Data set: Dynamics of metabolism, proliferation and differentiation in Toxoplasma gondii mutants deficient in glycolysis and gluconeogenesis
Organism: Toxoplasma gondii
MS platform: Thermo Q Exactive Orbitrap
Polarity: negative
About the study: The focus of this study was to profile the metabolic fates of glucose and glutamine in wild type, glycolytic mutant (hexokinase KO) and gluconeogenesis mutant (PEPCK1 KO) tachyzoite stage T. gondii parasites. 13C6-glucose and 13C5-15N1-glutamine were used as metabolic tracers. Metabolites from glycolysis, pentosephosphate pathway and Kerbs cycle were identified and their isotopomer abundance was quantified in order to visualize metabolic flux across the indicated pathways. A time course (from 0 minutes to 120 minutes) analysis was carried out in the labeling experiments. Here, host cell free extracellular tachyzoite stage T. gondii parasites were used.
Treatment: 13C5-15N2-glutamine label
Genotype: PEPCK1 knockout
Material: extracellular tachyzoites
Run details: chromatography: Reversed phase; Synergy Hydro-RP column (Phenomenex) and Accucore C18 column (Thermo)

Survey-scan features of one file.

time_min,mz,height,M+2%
13.14,372.901,1.5e5,-
13.15,248.899,8.8e4,-
13.15,384.862,1.3e5,-
13.19,285.207,2.5e5,-
13.19,425.251,7.4e4,-
13.20,424.247,2.8e5,-
13.22,173.044,6.5e4,-
13.22,292.870,6.3e4,-
13.22,171.833,6.2e4,-
13.23,209.154,2.2e5,-
13.23,368.889,1.6e5,-
13.23,388.873,1.4e5,-
13.23,226.800,1.1e5,-
13.25,128.974,1.0e5,-
13.25,185.844,7.2e4,-
13.25,141.867,6.6e4,-
13.25,362.873,6.2e4,-
13.26,404.209,7.8e4,-
13.26,445.145,6.5e4,-
13.27,244.066,1.2e5,-
13.27,544.261,9.3e4,-
13.28,377.158,2.6e5,-
13.28,337.225,1.3e5,-
13.28,367.129,8.0e4,-
13.28,345.147,1.1e5,-
13.28,705.328,9.0e4,-
13.29,543.258,3.4e5,-
13.31,150.946,9.5e4,-
13.31,194.923,8.2e4,-
13.31,176.825,7.5e4,-
13.32,362.941,6.2e4,-
13.33,177.018,8.6e4,-
13.33,205.050,7.5e4,-
13.33,216.087,6.2e4,-
13.35,191.945,1.3e5,-
13.35,377.085,6.4e4,-
13.35,209.081,6.3e4,-
13.35,251.045,6.7e4,-
13.36,207.050,1.4e5,-
13.36,261.074,1.6e5,-
13.37,601.323,7.4e4,-
13.39,488.237,1.5e5,-
13.39,260.916,9.5e4,-
13.39,436.877,9.0e4,-
13.39,341.179,6.4e4,-
13.39,459.261,6.1e4,-
13.40,580.287,3.0e5,-
13.40,420.250,2.3e5,-
13.40,358.861,6.6e4,-
13.41,355.176,1.0e5,-
13.41,648.274,9.1e4,-
13.41,345.147,1.3e5,-
13.41,570.257,9.6e4,-
13.44,637.261,7.0e4,-
13.44,440.889,9.4e4,-
13.45,287.222,1.6e5,-
13.46,164.034,6.3e4,-
13.46,494.969,1.8e5,-
13.46,224.803,1.5e5,-
13.46,154.897,1.5e5,-
13.46,290.873,7.9e4,-
13.46,212.998,6.5e4,-
13.46,498.263,6.0e4,-
13.47,514.893,6.3e4,-
13.48,424.247,1.2e5,-
13.48,444.161,1.3e5,-
13.48,225.897,9.4e4,-
13.48,305.118,8.7e4,-
13.51,471.198,1.3e5,-
13.51,227.082,1.7e5,-
13.51,160.975,1.2e5,-
13.52,104.953,2.2e5,-
13.52,113.023,1.8e5,-
13.52,112.998,1.1e5,-
13.54,285.116,8.0e4,-
13.55,485.181,1.0e5,-
13.56,627.405,7.5e4,-
13.57,244.806,1.9e5,-
13.59,194.081,1.7e5,-
13.60,494.252,1.5e5,-
13.60,146.045,7.5e4,-
13.60,161.841,6.3e4,-
13.61,125.059,8.6e4,-
13.62,247.118,2.3e5,-
13.62,229.144,9.8e4,-
13.62,227.793,9.0e4,-
13.62,341.233,8.1e4,-
13.62,257.139,7.9e4,-
13.62,227.092,7.5e4,-
13.62,193.050,7.3e4,-
13.62,303.145,6.6e4,-
13.62,284.114,9.1e4,-
13.63,518.163,1.8e5,-
13.63,146.964,1.4e5,-
13.64,586.151,2.2e5,18
13.64,508.134,2.0e5,47
13.64,472.157,7.0e4,-
13.65,174.828,1.7e5,-
13.65,216.936,8.7e4,-
13.65,240.928,8.0e4,-
